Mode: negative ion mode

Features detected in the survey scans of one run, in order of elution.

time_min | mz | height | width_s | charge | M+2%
17.38 | 1170.827 | 2.9e1 | 4 | - | -
17.38 | 1068.788 | 2.6e1 | 3 | - | -
17.38 | 912.695 | 2.6e1 | 3 | - | -
17.39 | 918.692 | 7.1e1 | 11 | - | -
17.39 | 927.691 | 5.4e1 | 5 | - | -
17.39 | 759.609 | 4.7e1 | 3 | - | -
17.39 | 983.780 | 4.6e1 | 17 | 1 | -
17.39 | 1337.993 | 3.8e1 | 8 | - | -
17.39 | 1212.868 | 3.6e1 | 4 | - | -
17.39 | 1297.937 | 2.2e1 | 4 | - | -
17.39 | 613.438 | 7.0e1 | 4 | - | -
17.39 | 847.622 | 7.0e1 | 11 | - | -
17.39 | 577.455 | 6.9e1 | 5 | - | -
17.39 | 627.443 | 6.7e1 | 7 | - | -
17.39 | 1253.876 | 4.3e1 | 8 | - | -
17.39 | 1171.814 | 4.2e1 | 9 | - | -
17.39 | 910.735 | 3.8e1 | 3 | - | -
17.39 | 1209.879 | 3.3e1 | 3 | - | -
17.39 | 1352.001 | 3.3e1 | 6 | - | -
17.39 | 1223.884 | 3.2e1 | 7 | - | -
17.39 | 809.636 | 2.4e1 | 5 | - | -
17.40 | 1066.786 | 7.6e1 | 12 | - | -
17.40 | 1117.822 | 7.1e1 | 6 | - | -
17.40 | 681.509 | 6.9e1 | 11 | - | -
17.40 | 951.773 | 6.7e1 | 11 | 1 | -
17.40 | 913.678 | 5.3e1 | 5 | - | -
17.40 | 1104.832 | 5.1e1 | 4 | - | -
17.40 | 895.698 | 4.7e1 | 4 | - | -
17.40 | 1173.830 | 3.4e1 | 8 | - | -
17.40 | 797.602 | 3.0e1 | 5 | - | -
17.40 | 1069.810 | 2.7e1 | 5 | - | -
17.41 | 925.690 | 5.5e1 | 6 | - | -
17.41 | 586.400 | 4.9e1 | 5 | - | -
17.41 | 1159.846 | 4.9e1 | 5 | - | -
17.41 | 966.773 | 4.5e1 | 8 | - | -
17.41 | 1195.872 | 3.6e1 | 4 | - | -
17.41 | 1020.742 | 3.5e1 | 3 | - | -
17.41 | 925.226 | 3.0e1 | 4 | - | -
17.41 | 713.173 | 2.6e1 | 4 | - | -
17.42 | 1103.845 | 6.5e1 | 10 | - | -
